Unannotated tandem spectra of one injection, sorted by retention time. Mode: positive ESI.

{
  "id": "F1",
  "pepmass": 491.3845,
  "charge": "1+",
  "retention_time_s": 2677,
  "peaks": [[375.2350, 50], [387.2288, 64], [401.3724, 56], [403.1927, 103], [415.3244, 69], [431.3574, 148], [433.4714, 144], [435.4488, 104], [445.4796, 61], [446.5411, 51], [455.1944, 114], [473.4175, 999], [474.4370, 230], [482.7757, 50]]
}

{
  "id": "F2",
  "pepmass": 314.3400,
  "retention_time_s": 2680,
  "peaks": [[201.1180, 20], [209.1855, 21], [222.2270, 26], [254.2906, 48], [257.2482, 30], [270.3397, 20], [278.2825, 18], [296.3495, 999], [297.3380, 144]]
}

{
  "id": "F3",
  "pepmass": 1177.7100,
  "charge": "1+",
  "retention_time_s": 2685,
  "peaks": [[638.1891, 12], [722.5543, 11], [723.5493, 16], [724.5630, 19], [884.6092, 144], [885.6111, 418], [886.6135, 999], [1133.7201, 97], [1151.3561, 13], [1159.6985, 31], [1177.7114, 76]]
}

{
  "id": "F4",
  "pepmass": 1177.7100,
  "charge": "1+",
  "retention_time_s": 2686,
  "peaks": [[639.3881, 11], [884.7343, 119], [885.8010, 370], [886.7338, 999], [887.5557, 28], [1133.8873, 26], [1159.9500, 65]]
}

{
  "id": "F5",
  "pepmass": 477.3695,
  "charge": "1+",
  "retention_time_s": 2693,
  "peaks": [[207.1795, 62], [220.2535, 84], [221.1406, 70], [271.1851, 68], [370.3523, 79], [392.8027, 59], [403.2952, 71], [419.3589, 92], [421.3346, 123], [431.3765, 55], [441.4880, 68], [445.3012, 91], [459.4657, 999], [460.3600, 624]]
}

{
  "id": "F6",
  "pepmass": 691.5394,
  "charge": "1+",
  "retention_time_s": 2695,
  "peaks": [[184.0521, 999], [413.4214, 11], [576.3724, 15], [589.5792, 13], [615.0713, 18], [631.6165, 27], [632.6214, 22], [633.6088, 17], [635.5112, 38], [673.6698, 264], [674.5332, 54], [682.7203, 11], [691.5356, 126]]
}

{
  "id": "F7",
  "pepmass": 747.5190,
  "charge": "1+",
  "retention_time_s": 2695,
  "peaks": [[124.9374, 13], [125.0001, 18], [142.9479, 20], [184.0735, 999], [185.0771, 108], [463.2208, 99], [465.2361, 42]]
}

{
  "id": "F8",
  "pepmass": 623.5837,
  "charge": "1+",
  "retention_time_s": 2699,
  "peaks": [[286.2172, 999], [337.2430, 29], [339.1756, 34], [503.5215, 35], [507.4683, 41], [535.4535, 46], [538.5925, 33], [547.6547, 347], [563.4952, 63], [565.4177, 75], [567.4634, 183], [579.3228, 44], [605.5366, 239], [606.4217, 87]]
}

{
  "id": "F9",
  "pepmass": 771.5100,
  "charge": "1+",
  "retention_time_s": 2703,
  "peaks": [[311.3677, 51], [340.4019, 47], [431.2633, 367], [432.2742, 602], [433.3357, 463], [459.2979, 386], [460.3166, 585], [461.3308, 506], [599.5824, 319], [673.6501, 230], [679.6930, 73], [697.6510, 56], [715.5822, 106], [753.6227, 999]]
}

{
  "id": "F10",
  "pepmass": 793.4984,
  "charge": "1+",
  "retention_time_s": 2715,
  "peaks": [[339.3776, 26], [359.3077, 27], [429.2509, 322], [431.2765, 98], [437.2512, 27], [455.2511, 407], [455.9748, 28], [457.2960, 999], [457.9595, 50], [459.2804, 258], [483.3165, 181], [485.3264, 263], [759.6752, 64], [775.6349, 335]]
}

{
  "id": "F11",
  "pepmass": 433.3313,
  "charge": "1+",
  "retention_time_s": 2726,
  "peaks": [[99.0932, 145], [127.1031, 655], [141.1095, 841], [141.8957, 33], [211.0397, 33], [273.8463, 44], [275.1424, 999], [289.0756, 946], [293.2278, 453], [307.2019, 297], [321.0699, 233], [323.0256, 210], [415.4333, 159], [416.4474, 51]]
}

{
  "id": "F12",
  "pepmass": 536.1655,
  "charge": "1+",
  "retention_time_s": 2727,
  "peaks": [[149.0451, 505], [167.0556, 156], [221.0846, 100], [223.0639, 107], [225.0436, 31], [239.0951, 69], [281.0515, 531], [299.0622, 999], [326.9660, 43], [341.0185, 69], [344.9767, 182], [359.0292, 157], [415.0370, 465], [503.1082, 31]]
}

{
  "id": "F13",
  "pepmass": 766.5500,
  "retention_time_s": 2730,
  "peaks": [[285.2567, 55], [429.3257, 115], [437.4095, 71], [459.4128, 106], [625.5950, 180], [626.5980, 51], [661.5922, 60], [692.6974, 76], [707.6187, 300], [708.7485, 58], [723.5671, 51], [731.3116, 57], [748.6683, 275], [749.5994, 999]]
}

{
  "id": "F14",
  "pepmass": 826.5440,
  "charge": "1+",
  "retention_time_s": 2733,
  "peaks": [[124.9689, 54], [127.9085, 56], [133.0142, 60], [184.0735, 999], [207.9976, 197], [302.7808, 46], [306.7604, 62], [328.1232, 54], [515.4689, 75], [537.2505, 57]]
}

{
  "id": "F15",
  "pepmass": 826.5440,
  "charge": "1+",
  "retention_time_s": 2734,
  "peaks": [[449.2853, 261], [461.2920, 210], [473.2957, 462], [485.4078, 347], [641.7289, 336], [685.9692, 267], [739.6853, 504], [741.6707, 511], [752.6938, 222], [766.6759, 213], [767.6874, 999], [783.3936, 225], [808.5873, 674], [809.6034, 239]]
}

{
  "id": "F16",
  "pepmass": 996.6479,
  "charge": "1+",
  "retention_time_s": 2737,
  "peaks": [[351.2561, 68], [496.0869, 111], [732.8965, 90], [792.7528, 147], [816.7144, 111], [834.6976, 164], [853.6433, 100], [877.8577, 66], [904.5765, 130], [911.6803, 88], [922.8762, 75], [954.0648, 64], [962.8680, 77], [978.9681, 999]]
}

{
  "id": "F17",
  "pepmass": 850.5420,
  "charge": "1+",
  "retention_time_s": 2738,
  "peaks": [[193.1540, 308], [401.2921, 425], [522.5676, 280], [566.3190, 332], [608.4462, 208], [609.6156, 174], [610.5233, 333], [728.5723, 609], [729.8855, 195], [730.6510, 320], [763.6797, 999], [791.8475, 227], [792.7239, 955], [832.5403, 291]]
}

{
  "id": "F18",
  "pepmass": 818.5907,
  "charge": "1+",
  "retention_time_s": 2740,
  "peaks": [[184.0149, 111], [457.2304, 49], [458.3120, 40], [481.3244, 99], [482.2750, 121], [632.6581, 14], [633.6431, 246], [676.5868, 17], [758.8684, 15], [782.5762, 17], [783.8512, 22], [784.6747, 264], [800.6743, 999], [801.7285, 42]]
}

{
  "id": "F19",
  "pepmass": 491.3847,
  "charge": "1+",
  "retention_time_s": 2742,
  "peaks": [[235.1279, 78], [329.2656, 45], [403.2840, 50], [417.3603, 51], [431.3353, 180], [433.3333, 120], [443.7484, 52], [445.4714, 46], [447.5453, 39], [455.5103, 99], [461.2920, 41], [473.4202, 999], [474.4150, 69], [483.0788, 94]]
}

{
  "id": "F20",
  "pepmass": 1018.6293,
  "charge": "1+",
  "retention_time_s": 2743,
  "peaks": [[856.7560, 999], [857.7604, 475]]
}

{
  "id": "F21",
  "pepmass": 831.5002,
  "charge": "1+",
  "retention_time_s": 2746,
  "peaks": [[184.0167, 13], [203.0449, 16], [264.9982, 32], [282.9940, 999], [283.7792, 18], [475.2528, 10], [549.5568, 390], [571.5508, 373], [589.6514, 62], [646.6490, 34], [757.5690, 22], [813.6636, 35]]
}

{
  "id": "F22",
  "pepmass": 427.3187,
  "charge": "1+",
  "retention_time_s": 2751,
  "peaks": [[129.0302, 38], [143.0557, 93], [185.1498, 55], [217.1163, 137], [269.1943, 265], [287.2067, 77], [297.2838, 30], [307.2766, 999], [315.2628, 97], [367.3307, 37], [371.3769, 35], [391.4655, 34], [409.4417, 161], [410.3991, 56]]
}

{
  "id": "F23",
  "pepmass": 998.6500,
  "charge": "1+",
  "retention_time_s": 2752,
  "peaks": [[493.5154, 262], [607.6387, 153], [817.6107, 137], [836.7321, 197], [878.6038, 439], [897.7959, 131], [913.7609, 277], [936.8162, 146], [938.8469, 231], [940.8079, 201], [954.7206, 173], [963.7626, 219], [980.7084, 999], [982.0183, 151]]
}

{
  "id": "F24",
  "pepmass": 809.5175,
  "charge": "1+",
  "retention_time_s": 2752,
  "peaks": [[106.8873, 100], [146.9819, 999], [184.0737, 780], [215.7794, 102], [445.1653, 300], [453.1686, 248], [455.1853, 177], [473.2018, 251], [481.1946, 120], [483.2183, 457], [501.2266, 343], [604.5401, 342], [626.5195, 775], [735.4072, 139]]
}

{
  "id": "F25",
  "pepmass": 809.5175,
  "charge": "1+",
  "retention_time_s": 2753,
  "peaks": [[445.2849, 232], [453.2841, 148], [455.2477, 124], [471.2676, 185], [473.2375, 229], [483.3066, 214], [499.3434, 144], [501.3924, 221], [626.6702, 189], [735.5884, 157], [749.5062, 126], [750.6423, 999], [791.6970, 315], [792.4913, 165]]
}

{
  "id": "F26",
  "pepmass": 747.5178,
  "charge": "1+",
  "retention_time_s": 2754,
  "peaks": [[98.9848, 12], [104.1071, 13], [118.8650, 12], [124.9998, 23], [137.0833, 10], [184.0734, 999], [185.0772, 122], [254.7591, 11], [316.9856, 12], [456.4643, 11], [463.2210, 37]]
}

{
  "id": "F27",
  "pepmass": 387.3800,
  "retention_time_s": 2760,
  "peaks": [[97.1050, 165], [105.0703, 398], [151.1830, 96], [179.0757, 89], [201.2008, 94], [217.1448, 218], [249.2847, 327], [255.0666, 112], [265.2778, 88], [283.2978, 135], [323.3224, 206], [331.1700, 363], [369.2756, 999], [370.3510, 205]]
}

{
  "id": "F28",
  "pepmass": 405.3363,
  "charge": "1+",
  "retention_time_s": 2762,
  "peaks": [[149.1098, 52], [167.1142, 57], [195.2245, 90], [247.1573, 90], [275.1571, 103], [304.2595, 49], [307.3746, 87], [321.2841, 72], [347.3958, 53], [359.3792, 122], [363.3239, 59], [387.3816, 999], [388.3401, 288], [389.1633, 64]]
}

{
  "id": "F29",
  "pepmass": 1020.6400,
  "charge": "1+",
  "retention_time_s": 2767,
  "peaks": [[856.7855, 184], [857.7131, 866], [858.7185, 999], [859.8145, 202]]
}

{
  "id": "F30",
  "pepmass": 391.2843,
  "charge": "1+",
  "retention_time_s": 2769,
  "peaks": [[71.0990, 168], [113.1095, 344], [149.0636, 872], [167.0195, 168], [251.0790, 19], [259.0170, 13], [261.1587, 145], [279.1822, 999], [279.9708, 20], [373.3851, 83]]
}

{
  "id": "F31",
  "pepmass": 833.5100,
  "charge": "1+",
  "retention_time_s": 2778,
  "peaks": [[283.0606, 999], [284.0312, 373], [285.0541, 352], [355.0899, 90], [356.1860, 75], [549.5880, 92], [550.6312, 145], [551.6119, 394], [571.7155, 84], [572.6310, 119], [573.5813, 417], [591.6823, 75], [648.8656, 67], [815.7848, 146]]
}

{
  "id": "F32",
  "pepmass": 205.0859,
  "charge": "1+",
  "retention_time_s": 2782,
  "peaks": [[106.8894, 768], [121.1010, 934], [131.0540, 700], [135.1164, 999], [159.1171, 769], [177.1253, 656], [187.1109, 955], [187.1389, 541], [188.1639, 729]]
}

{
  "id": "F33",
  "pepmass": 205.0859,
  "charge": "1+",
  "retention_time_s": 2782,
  "peaks": [[123.1668, 134], [145.0964, 81], [149.0163, 999], [159.0709, 89], [163.1631, 271], [177.1910, 105], [187.2088, 537], [188.1395, 222], [201.1775, 115], [202.1573, 77]]
}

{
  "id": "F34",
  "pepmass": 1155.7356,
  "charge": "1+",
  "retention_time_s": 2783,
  "peaks": [[523.4330, 447], [560.5586, 448], [637.5953, 631], [791.5948, 804], [799.3771, 441], [819.6034, 999], [842.6411, 743], [871.7629, 696], [952.8767, 509], [1007.6384, 426], [1071.9658, 561], [1110.8685, 891], [1119.8291, 988], [1126.8672, 466]]
}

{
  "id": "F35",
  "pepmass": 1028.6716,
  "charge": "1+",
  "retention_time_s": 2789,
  "peaks": [[524.5078, 94], [542.5799, 999], [574.6101, 46], [704.7207, 214], [758.7933, 79], [794.9194, 73], [865.1879, 54], [866.6844, 785], [941.9241, 83], [943.6116, 75], [979.8944, 45], [982.5581, 47], [1010.8329, 228], [1018.7129, 60]]
}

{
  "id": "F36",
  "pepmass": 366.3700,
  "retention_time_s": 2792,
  "peaks": [[284.2952, 173], [324.3614, 6], [366.3733, 999]]
}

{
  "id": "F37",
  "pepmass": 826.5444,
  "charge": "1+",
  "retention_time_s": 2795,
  "peaks": [[456.3795, 190], [471.1559, 210], [473.2684, 159], [566.6118, 248], [641.5117, 423], [729.2999, 234], [739.5756, 284], [767.5991, 592], [768.6257, 202], [783.2805, 488], [786.6571, 249], [808.6595, 999], [809.4865, 235], [817.5663, 186]]
}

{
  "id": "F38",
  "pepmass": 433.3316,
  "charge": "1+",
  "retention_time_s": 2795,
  "peaks": [[85.0833, 277], [99.0956, 80], [127.0565, 464], [141.1022, 602], [149.0451, 66], [195.0589, 57], [275.1755, 845], [289.0663, 999], [293.1300, 203], [307.1642, 224], [320.9599, 99], [322.9129, 106], [415.4370, 188], [416.3246, 51]]
}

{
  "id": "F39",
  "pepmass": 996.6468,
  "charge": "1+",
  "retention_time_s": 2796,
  "peaks": [[492.5813, 225], [510.5866, 173], [517.3613, 64], [612.7709, 57], [657.4630, 55], [672.4178, 71], [740.6266, 100], [782.7924, 57], [834.5804, 124], [853.6007, 223], [869.6185, 135], [911.5092, 332], [961.8749, 67], [978.7491, 999]]
}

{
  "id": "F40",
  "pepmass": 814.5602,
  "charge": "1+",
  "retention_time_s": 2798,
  "peaks": [[184.0264, 632], [185.0145, 57], [433.2672, 44], [459.2730, 54], [485.3263, 98], [607.7238, 58], [629.6295, 999], [630.4949, 45], [716.6775, 50], [727.6350, 74], [740.5421, 38], [755.7024, 172], [756.9385, 47], [796.8259, 257]]
}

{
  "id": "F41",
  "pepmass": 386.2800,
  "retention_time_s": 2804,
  "peaks": [[239.2264, 80], [240.2094, 61], [309.2199, 64], [312.1795, 71], [325.3731, 141], [326.3430, 85], [341.2881, 73], [350.3338, 95], [351.3187, 110], [358.4388, 68], [367.4193, 302], [368.3568, 999], [369.2728, 310]]
}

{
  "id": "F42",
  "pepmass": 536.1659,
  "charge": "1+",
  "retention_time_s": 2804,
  "peaks": [[149.0449, 572], [167.0555, 196], [221.0843, 93], [223.0636, 80], [225.0430, 76], [239.0948, 80], [281.0513, 547], [299.0619, 999], [326.9660, 63], [341.0181, 75], [344.9765, 314], [355.0698, 26], [359.0286, 153], [415.0365, 182]]
}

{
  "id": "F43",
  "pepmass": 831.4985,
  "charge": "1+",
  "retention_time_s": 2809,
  "peaks": [[264.9706, 26], [282.9717, 999], [283.7731, 17], [471.2988, 12], [481.3570, 26], [549.5695, 335], [571.5291, 407], [575.3364, 24], [577.4253, 12], [589.6090, 58], [595.4403, 12], [646.7235, 23], [813.7305, 21]]
}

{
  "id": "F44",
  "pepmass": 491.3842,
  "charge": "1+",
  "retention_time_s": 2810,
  "peaks": [[123.0293, 65], [379.2007, 59], [403.3386, 60], [417.3581, 69], [429.5208, 63], [431.7017, 195], [433.3977, 186], [434.7629, 66], [435.4293, 62], [445.5409, 106], [455.5503, 92], [473.5150, 999], [474.5003, 160], [482.7963, 135]]
}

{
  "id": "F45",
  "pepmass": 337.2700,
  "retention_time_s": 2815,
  "peaks": [[95.0434, 249], [109.0635, 238], [121.1122, 179], [137.0942, 200], [147.1890, 151], [149.1479, 218], [161.1869, 191], [163.1221, 167], [165.1260, 248], [175.1622, 177], [189.1867, 179], [245.2065, 999], [263.2325, 643], [319.3240, 782]]
}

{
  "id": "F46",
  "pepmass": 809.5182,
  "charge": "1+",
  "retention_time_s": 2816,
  "peaks": [[447.4167, 62], [449.2856, 125], [473.3159, 65], [475.3613, 67], [479.2089, 146], [484.2723, 117], [485.3004, 62], [497.3541, 300], [626.6572, 173], [724.6094, 66], [735.7046, 69], [750.7184, 999], [791.6595, 258], [792.7131, 96]]
}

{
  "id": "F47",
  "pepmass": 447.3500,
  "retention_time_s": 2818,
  "peaks": [[83.0905, 59], [85.1170, 188], [141.1343, 607], [149.0106, 53], [167.0714, 58], [289.1076, 664], [293.2038, 40], [305.9839, 35], [307.2063, 999], [307.9040, 52], [389.4492, 250], [429.4820, 210], [430.4977, 110], [431.2485, 250]]
}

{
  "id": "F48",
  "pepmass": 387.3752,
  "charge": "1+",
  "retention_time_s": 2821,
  "peaks": [[387.1816, 5], [387.2047, 6], [387.2278, 6], [387.2792, 30], [387.3755, 999], [387.4590, 6]]
}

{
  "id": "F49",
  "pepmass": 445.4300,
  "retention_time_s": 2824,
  "peaks": [[132.1383, 568], [314.3417, 188], [387.3753, 999]]
}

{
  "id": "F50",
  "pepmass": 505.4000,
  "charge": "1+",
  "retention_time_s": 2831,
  "peaks": [[118.0703, 435], [119.1506, 142], [193.1692, 35], [251.3046, 43], [283.0759, 57], [335.3210, 41], [343.2047, 40], [393.4013, 43], [417.3801, 36], [447.4290, 86], [449.4545, 55], [487.4600, 999], [488.5148, 141], [497.0654, 159]]
}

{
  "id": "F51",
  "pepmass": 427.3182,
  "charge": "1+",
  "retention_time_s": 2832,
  "peaks": [[129.0597, 108], [185.1695, 207], [259.2452, 88], [269.1830, 999], [287.3322, 272], [296.7067, 68], [315.3254, 283], [353.4198, 72], [367.4435, 100], [369.3787, 614], [371.2539, 197], [380.8502, 105], [409.2841, 990], [410.4309, 192]]
}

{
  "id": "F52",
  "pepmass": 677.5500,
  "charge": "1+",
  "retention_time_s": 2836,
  "peaks": [[104.1073, 10], [125.0000, 25], [184.0735, 999], [185.0772, 269], [186.0778, 112]]
}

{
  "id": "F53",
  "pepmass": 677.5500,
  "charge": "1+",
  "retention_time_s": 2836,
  "peaks": [[184.0752, 999], [185.0457, 344], [186.0605, 125], [658.7939, 17], [659.6840, 193]]
}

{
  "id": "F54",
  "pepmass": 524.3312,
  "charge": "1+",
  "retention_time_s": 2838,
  "peaks": [[117.0752, 64], [167.0473, 178], [195.1570, 57], [207.0791, 107], [221.0966, 347], [233.1693, 61], [268.1703, 412], [311.1638, 120], [325.2561, 75], [351.3022, 88], [429.2707, 999], [505.6547, 185], [506.5879, 710], [507.5085, 313]]
}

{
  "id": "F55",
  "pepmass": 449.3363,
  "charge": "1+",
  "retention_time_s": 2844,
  "peaks": [[123.0805, 101], [141.0795, 140], [142.1687, 69], [291.1570, 108], [307.2866, 92], [308.2219, 114], [309.2922, 226], [329.3837, 387], [391.4655, 150], [393.2444, 78], [413.4941, 131], [431.4404, 999], [432.3877, 89], [433.1979, 72]]
}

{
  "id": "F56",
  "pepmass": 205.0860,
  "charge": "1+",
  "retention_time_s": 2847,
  "peaks": [[130.0971, 53], [131.1223, 50], [134.9090, 178], [145.1054, 242], [146.9829, 59], [149.0411, 999], [149.8581, 63], [159.1180, 55], [163.1743, 258], [169.1322, 27], [177.1103, 110], [187.1319, 288], [188.2081, 523], [198.0873, 22]]
}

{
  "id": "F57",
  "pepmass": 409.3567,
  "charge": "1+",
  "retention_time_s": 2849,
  "peaks": [[109.0927, 46], [111.1257, 34], [137.1628, 36], [181.1943, 36], [205.2251, 42], [255.2862, 46], [297.2961, 34], [335.3357, 83], [349.2716, 60], [351.3535, 73], [367.3568, 45], [373.3603, 158], [391.4040, 999], [392.4812, 111]]
}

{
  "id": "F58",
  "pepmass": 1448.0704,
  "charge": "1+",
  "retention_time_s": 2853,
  "peaks": [[439.4792, 208], [675.7351, 350], [698.6772, 299], [877.6722, 178], [955.8002, 269], [1033.3383, 999], [1091.9709, 139], [1109.7283, 396], [1221.5679, 120], [1361.0604, 154], [1362.2235, 295], [1387.9745, 230], [1430.1704, 297], [1430.8975, 163]]
}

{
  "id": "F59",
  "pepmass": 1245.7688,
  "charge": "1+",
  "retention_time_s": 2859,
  "peaks": [[383.1799, 336], [865.7938, 279], [878.6798, 228], [881.5502, 322], [891.5513, 394], [907.7393, 566], [910.7286, 303], [954.7853, 782], [961.7861, 709], [1068.2246, 344], [1069.9186, 440], [1211.1448, 777], [1227.8514, 999], [1229.1199, 557]]
}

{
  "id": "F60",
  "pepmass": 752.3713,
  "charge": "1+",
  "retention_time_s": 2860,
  "peaks": [[183.9921, 698], [390.3384, 412], [611.6462, 193], [647.5577, 168], [652.6871, 188], [654.6061, 192], [693.5406, 431], [694.6094, 228], [707.6534, 168], [709.6248, 158], [716.5621, 166], [733.4691, 379], [734.5594, 999], [735.6096, 361]]
}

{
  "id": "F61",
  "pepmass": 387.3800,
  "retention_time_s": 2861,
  "peaks": [[95.0982, 41], [97.1099, 83], [105.0773, 160], [109.1109, 41], [111.1203, 53], [123.0778, 46], [137.1247, 53], [151.1216, 35], [153.1908, 13], [167.1735, 17], [249.2811, 147], [265.3211, 21], [267.3093, 999], [268.1347, 21]]
}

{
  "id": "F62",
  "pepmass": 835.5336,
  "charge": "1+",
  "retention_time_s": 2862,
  "peaks": [[355.1425, 39], [457.3315, 30], [475.3342, 424], [479.2279, 587], [497.2504, 999], [499.3903, 31], [575.6312, 130], [579.4492, 46], [645.5710, 39], [748.6504, 61], [776.7512, 76], [777.6183, 34], [817.6628, 298], [818.7666, 35]]
}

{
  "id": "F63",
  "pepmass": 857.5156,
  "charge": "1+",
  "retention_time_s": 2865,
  "peaks": [[203.2461, 16], [265.0608, 15], [283.0479, 999], [283.8497, 37], [501.3347, 28], [519.4282, 16], [575.6106, 505], [576.5239, 12], [597.6272, 816], [615.6877, 84], [621.4301, 13], [672.7679, 19], [783.5548, 16], [839.6968, 35]]
}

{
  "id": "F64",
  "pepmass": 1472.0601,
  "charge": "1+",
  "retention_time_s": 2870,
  "peaks": [[514.6179, 143], [515.5765, 102], [516.4929, 47], [638.5784, 288], [639.6188, 292], [640.6070, 135], [697.6088, 731], [698.6628, 999], [699.6556, 554], [879.7109, 84], [880.6581, 55], [1093.9863, 25], [1117.8833, 29], [1132.1626, 32]]
}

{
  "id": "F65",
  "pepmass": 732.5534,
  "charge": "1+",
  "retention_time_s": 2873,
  "peaks": [[184.0175, 999], [184.9683, 109], [455.5035, 30], [548.3970, 95], [592.6495, 57], [635.4401, 28], [657.6100, 29], [672.4923, 39], [673.5706, 33], [674.2843, 29], [675.6077, 106], [697.5753, 45], [715.6278, 205], [716.5813, 167]]
}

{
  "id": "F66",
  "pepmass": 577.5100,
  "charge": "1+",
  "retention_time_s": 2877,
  "peaks": [[219.1333, 130], [237.1681, 337], [238.1494, 335], [239.1610, 185], [265.2235, 434], [266.2401, 373], [319.2781, 157], [320.2272, 231], [321.2788, 141], [339.2897, 692], [340.3360, 999], [341.3465, 410], [502.5716, 191], [559.5439, 450]]
}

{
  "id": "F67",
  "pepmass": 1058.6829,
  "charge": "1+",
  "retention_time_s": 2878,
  "peaks": [[494.4219, 30], [554.6661, 143], [572.6268, 999], [676.7722, 31], [733.9255, 51], [734.6215, 226], [741.4689, 36], [766.6917, 37], [821.8643, 34], [896.8208, 317], [937.5559, 39], [1022.9211, 86], [1039.9885, 33], [1040.8938, 198]]
}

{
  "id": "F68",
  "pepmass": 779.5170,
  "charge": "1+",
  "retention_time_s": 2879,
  "peaks": [[269.2103, 89], [287.1869, 109], [339.2812, 694], [361.2325, 475], [441.3213, 79], [551.5845, 61], [607.5662, 74], [625.5914, 218], [687.5493, 100], [697.6168, 308], [705.5791, 303], [721.7434, 86], [723.6768, 132], [761.6062, 999]]
}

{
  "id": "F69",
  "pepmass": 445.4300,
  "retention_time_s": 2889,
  "peaks": [[119.0490, 13], [132.1383, 999], [203.1066, 28], [314.3417, 342], [325.2729, 15], [359.0277, 14], [387.3753, 801], [427.3568, 71]]
}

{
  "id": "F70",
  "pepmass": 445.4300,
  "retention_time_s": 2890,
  "peaks": [[132.0918, 181], [139.1184, 13], [289.1851, 13], [307.2859, 17], [387.4152, 999], [403.3579, 17], [427.4157, 162], [429.0073, 127]]
}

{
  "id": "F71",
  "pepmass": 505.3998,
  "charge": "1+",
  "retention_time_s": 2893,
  "peaks": [[145.1851, 92], [284.2439, 131], [310.1868, 103], [328.3612, 866], [405.6919, 111], [418.1630, 103], [447.5298, 558], [461.3940, 163], [470.4712, 110], [471.3784, 81], [478.7910, 92], [488.4180, 999], [489.4273, 280], [498.0199, 111]]
}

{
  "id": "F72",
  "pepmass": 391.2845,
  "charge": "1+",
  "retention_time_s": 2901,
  "peaks": [[71.0899, 116], [113.0430, 315], [149.0026, 819], [149.8093, 25], [167.0580, 177], [177.2143, 10], [195.1982, 11], [251.1487, 32], [261.0065, 229], [279.1349, 999], [280.1685, 17], [335.3827, 20], [373.3687, 72]]
}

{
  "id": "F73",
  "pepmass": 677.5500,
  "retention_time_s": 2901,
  "peaks": [[124.9997, 14], [184.0734, 999], [185.0770, 267], [186.0777, 133]]
}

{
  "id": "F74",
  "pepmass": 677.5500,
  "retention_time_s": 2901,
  "peaks": [[184.0699, 999], [185.0553, 371], [186.0652, 165], [555.4636, 38], [619.4972, 22], [621.5237, 42], [659.6830, 219]]
}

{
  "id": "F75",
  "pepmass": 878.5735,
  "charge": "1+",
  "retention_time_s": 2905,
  "peaks": [[286.9713, 999], [305.0908, 44], [554.7183, 39], [597.3922, 43], [612.2004, 49], [623.4293, 42], [669.7596, 28], [717.6885, 45], [723.7073, 30], [791.7269, 39], [818.6769, 87], [842.7251, 72], [860.8805, 354], [861.8058, 190]]
}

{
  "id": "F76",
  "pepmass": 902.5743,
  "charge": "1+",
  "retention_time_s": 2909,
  "peaks": [[287.0191, 94], [456.4107, 47], [561.6327, 41], [602.7682, 39], [603.6526, 56], [642.7321, 46], [717.8573, 131], [815.6484, 42], [817.6846, 999], [818.5509, 40], [828.7281, 44], [842.6050, 61], [884.6332, 184], [885.9293, 120]]
}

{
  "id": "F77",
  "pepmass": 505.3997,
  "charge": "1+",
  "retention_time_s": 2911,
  "peaks": [[123.1379, 328], [156.9344, 167], [278.3391, 191], [281.1548, 141], [291.2491, 146], [293.2696, 178], [307.2932, 182], [356.8543, 258], [383.3802, 250], [407.4301, 220], [450.9770, 270], [487.4246, 999], [488.1656, 329], [497.6754, 554]]
}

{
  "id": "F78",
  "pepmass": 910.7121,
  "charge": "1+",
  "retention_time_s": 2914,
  "peaks": [[431.1751, 43], [575.5613, 999], [576.4384, 56], [648.7125, 60], [649.6558, 67], [650.5955, 142], [651.6693, 51], [725.7325, 44], [791.6476, 85], [826.6560, 40], [852.5873, 44], [863.1324, 50], [892.7975, 172], [893.6252, 141]]
}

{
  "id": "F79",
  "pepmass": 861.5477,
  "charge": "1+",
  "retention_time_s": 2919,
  "peaks": [[299.0782, 377], [479.3172, 304], [481.1809, 271], [497.3216, 694], [499.4409, 256], [501.3532, 287], [519.6682, 395], [523.5026, 224], [537.6733, 237], [601.7249, 999], [774.7668, 504], [802.9126, 301], [843.7694, 844], [844.8223, 483]]
}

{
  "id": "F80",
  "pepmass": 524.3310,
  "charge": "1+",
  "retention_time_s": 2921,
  "peaks": [[117.0571, 118], [166.9703, 158], [193.0558, 73], [207.0162, 93], [221.0762, 253], [311.1500, 199], [325.2007, 132], [351.2628, 139], [429.3205, 999], [488.4242, 62], [489.5578, 61], [505.8852, 205], [506.5152, 838], [507.3276, 767]]
}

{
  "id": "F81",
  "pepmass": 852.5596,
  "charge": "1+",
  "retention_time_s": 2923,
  "peaks": [[496.3345, 266], [498.3820, 314], [667.6654, 382], [737.8335, 999], [750.8798, 215], [765.8696, 445], [767.6450, 345], [792.6598, 310], [793.7297, 743], [794.6704, 355], [799.4626, 214], [834.2339, 430], [834.8485, 723], [835.7178, 704]]
}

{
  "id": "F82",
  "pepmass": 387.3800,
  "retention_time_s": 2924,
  "peaks": [[95.0661, 37], [97.0883, 66], [105.0755, 161], [111.1314, 56], [123.1036, 32], [137.1172, 61], [151.1410, 20], [249.2537, 137], [267.2667, 999], [331.1965, 18], [351.3743, 18], [368.6502, 21], [369.3934, 126], [370.3724, 17]]
}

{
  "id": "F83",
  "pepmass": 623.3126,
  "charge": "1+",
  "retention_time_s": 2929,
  "peaks": [[249.1759, 27], [267.2638, 514], [268.1501, 14], [322.0073, 319], [371.1320, 20], [415.3654, 17], [567.4945, 109], [603.5236, 16], [604.4617, 34], [605.5941, 250], [606.3704, 999], [614.0751, 11]]
}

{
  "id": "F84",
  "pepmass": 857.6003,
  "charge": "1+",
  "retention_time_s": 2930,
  "peaks": [[265.0764, 28], [282.9933, 999], [481.3292, 77], [493.4060, 33], [495.4964, 45], [497.4206, 71], [519.4026, 99], [575.6105, 483], [597.5771, 978], [598.8114, 22], [601.5066, 27], [615.6841, 75], [726.7905, 26], [839.6813, 123]]
}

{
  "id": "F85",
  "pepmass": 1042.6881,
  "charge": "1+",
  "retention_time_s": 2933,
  "peaks": [[538.6962, 160], [556.6078, 999], [557.2159, 39], [718.6490, 222], [728.7012, 14], [849.7555, 14], [880.7537, 408], [881.6987, 20], [949.0354, 13], [980.7773, 23], [1006.8875, 21], [1013.5909, 13], [1024.7964, 103], [1025.7184, 19]]
}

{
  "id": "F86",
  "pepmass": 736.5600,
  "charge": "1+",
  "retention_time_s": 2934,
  "peaks": [[184.1149, 839], [185.1108, 89], [549.7253, 100], [551.5951, 508], [601.6525, 112], [642.6067, 77], [676.7028, 120], [677.6577, 314], [678.6230, 999], [691.2346, 76], [701.7448, 125], [717.9694, 134], [718.7219, 589], [719.7482, 285]]
}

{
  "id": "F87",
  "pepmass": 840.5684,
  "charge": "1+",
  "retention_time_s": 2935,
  "peaks": [[184.0277, 366], [463.3301, 235], [475.2820, 186], [476.2338, 332], [477.3094, 199], [485.2879, 431], [501.3029, 257], [502.3371, 325], [503.3010, 177], [655.6589, 999], [725.7892, 224], [781.7220, 413], [822.6660, 729], [823.7026, 274]]
}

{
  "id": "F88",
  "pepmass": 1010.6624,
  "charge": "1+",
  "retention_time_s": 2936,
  "peaks": [[349.3296, 61], [506.7792, 314], [539.4384, 63], [601.7659, 59], [628.3530, 55], [668.4759, 63], [805.6187, 62], [847.0448, 57], [865.9419, 70], [867.5551, 68], [882.7048, 97], [992.7167, 999], [993.9850, 249], [998.0480, 108]]
}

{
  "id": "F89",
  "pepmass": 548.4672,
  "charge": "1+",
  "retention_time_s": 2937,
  "peaks": [[237.2859, 99], [313.2750, 76], [376.2666, 85], [436.4383, 71], [488.5581, 124], [490.4106, 92], [492.4510, 65], [493.3704, 274], [502.4040, 116], [512.4954, 176], [513.4384, 123], [530.4744, 999], [531.4170, 466], [539.9905, 104]]
}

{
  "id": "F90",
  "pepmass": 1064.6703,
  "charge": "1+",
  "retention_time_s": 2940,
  "peaks": [[527.2640, 38], [902.7534, 999], [903.7712, 558]]
}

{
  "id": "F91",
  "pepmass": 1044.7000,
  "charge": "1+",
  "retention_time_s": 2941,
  "peaks": [[538.6670, 46], [539.7393, 120], [540.6785, 62], [556.7059, 230], [557.6152, 418], [558.6959, 455], [718.7426, 48], [719.8534, 121], [720.7057, 207], [816.6315, 29], [880.9708, 67], [882.7278, 999], [883.7734, 414], [1026.9523, 169]]
}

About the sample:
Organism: Homo sapiens
Mass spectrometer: LTQ Orbitrap Velos
Sample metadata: treatment: icMERS-CoV infection; extract: MPLEx chloroform/methanol, lipid phase; time: 36 h; material: primary human airway epithelial cells; method: lipidomics, positive mode, LC-MS/MS, LTQ Orbitrap Velos
Study: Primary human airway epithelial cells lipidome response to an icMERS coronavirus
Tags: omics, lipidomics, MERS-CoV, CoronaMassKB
